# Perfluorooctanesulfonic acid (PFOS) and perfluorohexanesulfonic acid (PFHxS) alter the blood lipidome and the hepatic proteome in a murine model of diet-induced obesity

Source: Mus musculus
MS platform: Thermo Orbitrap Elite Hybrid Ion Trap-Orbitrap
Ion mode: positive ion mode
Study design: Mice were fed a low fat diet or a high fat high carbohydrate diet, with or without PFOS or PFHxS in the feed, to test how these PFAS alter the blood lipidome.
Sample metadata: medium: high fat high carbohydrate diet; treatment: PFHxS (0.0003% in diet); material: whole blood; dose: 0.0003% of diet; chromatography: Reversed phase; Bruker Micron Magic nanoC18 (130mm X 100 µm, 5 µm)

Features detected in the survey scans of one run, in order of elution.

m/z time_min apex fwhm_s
559.307 35.82 5.1e3 14
1003.241 35.82 1.6e3 67
631.412 35.82 1.4e3 11
702.908 35.82 1.3e3 14
429.298 35.82 1.3e3 35
566.069 35.82 1.2e3 24
647.358 35.84 1.1e4 15
603.333 35.84 8.3e3 14
686.430 35.84 7.8e3 11
642.403 35.84 4.9e3 11
429.217 35.84 4.8e3 26
625.377 35.84 2.9e3 26
598.377 35.84 2.2e3 11
691.385 35.89 1.1e4 14
730.456 35.89 9.7e3 14
735.411 35.89 9.5e3 14
774.481 35.89 8.1e3 10
423.228 35.89 5.9e3 10
653.333 35.89 5.5e3 14
818.508 35.89 5.4e3 14
697.359 35.89 5.1e3 14
669.402 35.89 4.4e3 17
713.429 35.89 4.2e3 15
445.241 35.89 4.0e3 11
675.377 35.89 3.7e3 14
631.351 35.89 3.6e3 14
576.328 35.89 3.6e3 194
401.214 35.89 3.5e3 19
741.384 35.89 3.4e3 14
823.464 35.89 3.4e3 10
757.454 35.89 2.9e3 11
565.281 35.89 2.3e3 15
365.277 35.89 2.2e3 10
489.266 35.89 2.2e3 11
353.194 35.89 1.8e3 35
524.273 35.89 1.8e3 43
433.256 35.89 1.7e3 93
459.078 35.89 1.4e3 23
503.296 35.89 1.4e3 67
829.438 35.89 1.2e3 18
773.491 35.99 2.5e4 12
414.215 35.99 1.1e4 14
768.536 35.99 9.9e3 12
358.248 35.99 7.9e3 12
421.317 35.99 5.1e3 14
752.513 35.99 3.0e3 26
431.261 35.99 2.6e3 30
646.435 36.06 3.1e3 12
607.364 36.06 2.2e3 15
475.287 36.06 1.9e3 15
383.080 36.09 6.8e3 13
787.981 36.09 1.2e3 32
616.174 36.13 1.1e4 21
350.988 36.13 1.0e4 13
352.985 36.13 2.4e3 13
558.317 36.13 1.5e3 73
371.327 36.20 1.6e4 47
628.193 36.20 9.9e3 186
370.295 36.20 3.8e3 26
423.236 36.20 2.6e3 30
667.426 36.20 2.1e3 29
595.134 36.20 1.5e3 19
406.350 36.20 1.3e3 43
704.209 36.20 1.3e3 15
389.112 36.28 1.9e4 106
427.354 36.28 1.1e4 13
399.021 36.28 6.7e3 19
496.339 36.28 4.2e3 225
480.157 36.28 3.8e3 27
383.243 36.28 2.7e3 21
636.147 36.28 2.7e3 204
415.320 36.28 2.4e3 88
592.372 36.28 1.7e3 42
508.366 36.28 1.4e3 79
371.240 36.28 1.3e3 21
463.131 36.34 2.7e4 27
622.406 36.34 4.7e3 221
654.440 36.34 3.5e3 56
429.261 36.34 2.0e3 30
834.237 36.34 1.8e3 67
608.390 36.34 1.6e3 125
742.492 36.41 1.1e4 51
659.396 36.41 1.0e4 56
698.466 36.41 7.9e3 51
615.370 36.41 6.4e3 56
423.142 36.41 5.4e3 12
478.329 36.41 4.9e3 219
471.308 36.41 4.0e3 34
363.214 36.41 3.4e3 47
637.414 36.41 2.9e3 50
367.300 36.41 2.5e3 169
736.430 36.41 2.4e3 61
571.344 36.41 2.4e3 72
393.308 36.41 2.4e3 124
395.294 36.41 2.3e3 80
592.539 36.41 2.3e3 113
379.246 36.41 1.9e3 68
375.201 36.41 1.8e3 42
413.305 36.41 1.6e3 87
685.913 36.41 1.5e3 29
365.266 36.41 1.4e3 24
425.267 36.41 1.2e3 81
411.121 36.48 2.8e4 16
703.422 36.48 1.2e4 63
830.545 36.48 8.0e3 54
534.318 36.48 3.8e3 56
681.440 36.48 3.7e3 54
514.820 36.48 2.8e3 47
468.317 36.48 2.7e3 51
481.817 36.48 2.6e3 61
692.403 36.48 2.4e3 56
490.329 36.48 2.1e3 56
726.469 36.48 2.0e3 93
648.377 36.48 1.5e3 48
367.332 36.55 7.0e3 13
397.223 36.55 5.0e3 25
437.791 36.55 1.9e3 61
698.362 36.55 1.9e3 47
461.212 36.62 1.8e4 16
923.553 36.62 1.6e3 30
747.448 36.68 1.2e4 54
786.519 36.68 1.1e4 51
791.474 36.68 9.4e3 65
835.500 36.68 7.2e3 47
874.571 36.68 5.1e3 63
725.466 36.68 4.5e3 75
704.425 36.68 4.4e3 68
429.246 36.68 4.2e3 63
609.307 36.68 3.7e3 58
587.326 36.68 3.7e3 65
879.526 36.68 3.4e3 51
358.226 36.68 3.2e3 39
785.411 36.68 3.1e3 58
918.597 36.68 2.9e3 51
517.297 36.68 2.7e3 63
470.795 36.68 2.7e3 51
780.456 36.68 2.2e3 75
459.804 36.68 2.1e3 59
770.495 36.68 2.1e3 114
543.300 36.68 1.8e3 42
473.040 36.76 1.1e4 80
399.272 36.76 8.3e3 46
400.249 36.76 8.0e3 13
653.333 36.76 5.8e3 56
675.377 36.76 5.5e3 74
367.209 36.76 5.4e3 16
473.272 36.76 5.3e3 51
697.359 36.76 5.2e3 59
451.259 36.76 5.1e3 47
631.351 36.76 4.9e3 78
741.385 36.76 4.3e3 51
495.284 36.76 4.2e3 42
379.264 36.76 3.8e3 122
492.807 36.76 3.3e3 63
396.062 36.76 3.1e3 87
763.429 36.76 2.9e3 82
475.055 36.76 2.6e3 113
448.781 36.76 2.4e3 47
512.342 36.76 2.4e3 45
416.373 36.76 2.3e3 198
524.273 36.76 2.1e3 51
565.281 36.76 2.1e3 59
807.455 36.76 2.1e3 51
650.436 36.76 2.0e3 174
857.544 36.76 2.0e3 60
397.310 36.76 1.8e3 125
503.296 36.76 1.8e3 53
490.107 36.76 1.8e3 212
536.832 36.76 1.7e3 39
546.486 36.76 1.6e3 168
682.443 36.76 1.4e3 33
443.298 36.83 6.0e3 53
719.403 36.83 4.1e3 74
407.233 36.83 2.4e3 36
569.313 36.83 1.7e3 73
440.268 36.83 1.6e3 39
373.256 36.88 1.9e4 13
380.200 36.88 9.1e3 13
417.282 36.88 8.2e3 13
702.497 36.88 6.7e3 45
746.523 36.88 6.7e3 38
614.445 36.88 4.9e3 41
387.290 36.88 3.7e3 37
503.829 36.88 2.2e3 46
613.338 36.88 1.9e3 50
729.497 36.88 1.9e3 34
522.354 36.88 1.8e3 201
395.352 36.88 1.4e3 85
453.141 36.88 1.4e3 34
381.261 36.93 1.9e4 21
658.471 36.93 6.8e3 41
663.426 36.93 5.2e3 50
487.324 36.93 5.1e3 53
531.349 36.93 4.5e3 46
751.479 36.93 3.9e3 50
471.097 36.93 3.2e3 125
397.060 36.93 2.7e3 120
570.419 36.93 2.6e3 50
795.505 36.93 2.3e3 45
423.272 36.93 2.2e3 84
